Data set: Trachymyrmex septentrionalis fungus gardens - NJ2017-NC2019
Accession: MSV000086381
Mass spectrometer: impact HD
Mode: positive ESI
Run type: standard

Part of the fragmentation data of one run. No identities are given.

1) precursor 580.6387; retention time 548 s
90.943:2 97.070:2 184.866:2 200.934:2 218.900:2 268.286:8 296.319:16 297.323:7 310.333:2 324.352:18 325.353:3 326.355:2 352.386:8 353.380:3 356.374:2 411.231:2 562.628:7 563.632:3 578.565:2 578.662:23 580.639:100

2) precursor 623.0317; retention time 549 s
125.961:4 269.921:5 289.929:6 331.943:11 333.941:4 351.949:8 353.945:4 393.964:17 395.962:4 413.971:13 415.966:14 455.982:15 457.979:6 475.990:19 477.984:29 540.004:80 541.007:10 558.015:28 620.707:28 623.031:100

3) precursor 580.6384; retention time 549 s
80.910:2 82.909:2 90.942:2 184.867:2 237.092:2 240.950:2 268.286:7 284.804:2 296.318:13 297.327:2 300.317:3 324.350:21 325.357:3 328.350:3 352.387:9 562.619:6 563.633:5 578.662:20 580.639:100

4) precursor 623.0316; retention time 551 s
269.922:4 287.935:4 289.928:5 331.943:9 351.950:7 393.962:19 413.971:11 415.967:8 455.982:15 457.979:7 475.988:19 477.985:30 478.982:4 540.004:81 541.004:13 558.014:24 620.706:16 623.032:100

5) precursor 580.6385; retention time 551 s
107.934:2 158.938:3 184.866:2 216.906:2 226.938:3 268.283:6 296.319:22 300.314:3 324.351:17 325.353:6 352.384:9 353.390:2 356.383:3 562.640:6 578.660:22 580.639:100

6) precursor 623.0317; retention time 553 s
125.963:3 287.934:4 289.927:5 290.912:4 329.947:4 331.944:10 349.953:3 351.950:7 393.963:14 395.958:3 413.970:10 415.965:12 455.981:14 457.978:6 475.991:18 477.983:29 540.003:80 541.006:9 558.015:24 559.017:3 620.707:12 623.032:100

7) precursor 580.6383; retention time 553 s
82.909:3 90.944:4 184.868:4 243.924:2 268.289:7 269.287:3 296.317:18 297.320:5 324.351:15 325.353:5 352.388:10 562.633:6 563.625:6 578.663:23 580.638:100

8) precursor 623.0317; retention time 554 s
289.930:6 329.945:4 331.942:9 351.951:5 353.945:3 373.952:3 393.964:15 413.971:8 415.965:7 455.982:15 457.978:6 475.989:16 477.985:25 540.003:73 541.005:9 558.014:22 620.707:8 623.031:100

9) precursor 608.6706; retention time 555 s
184.867:1 200.930:5 226.933:1 239.077:1 252.863:1 266.984:1 282.304:1 284.797:1 296.318:20 297.321:3 300.313:2 320.852:1 324.357:1 336.912:1 338.366:1 339.379:1 352.384:20 353.387:5 355.060:2 356.380:2 590.662:7 591.662:4 606.675:2 608.670:100

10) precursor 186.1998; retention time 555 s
74.058:12 186.199:100

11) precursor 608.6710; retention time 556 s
64.938:1 158.937:1 184.870:1 200.932:10 226.933:4 239.080:2 252.859:1 284.998:1 296.317:16 299.047:1 300.052:1 300.314:4 324.349:1 336.919:2 352.384:16 353.387:5 355.057:3 356.374:2 590.656:3 591.668:5 605.643:1 606.660:2 608.670:100

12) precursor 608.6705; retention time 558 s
80.912:6 90.943:2 140.040:2 208.870:3 216.905:6 218.901:2 226.935:3 239.079:3 281.039:3 285.000:3 296.318:17 297.322:4 300.310:3 352.383:14 353.389:5 355.062:9 418.987:4 590.655:5 591.685:3 608.669:100
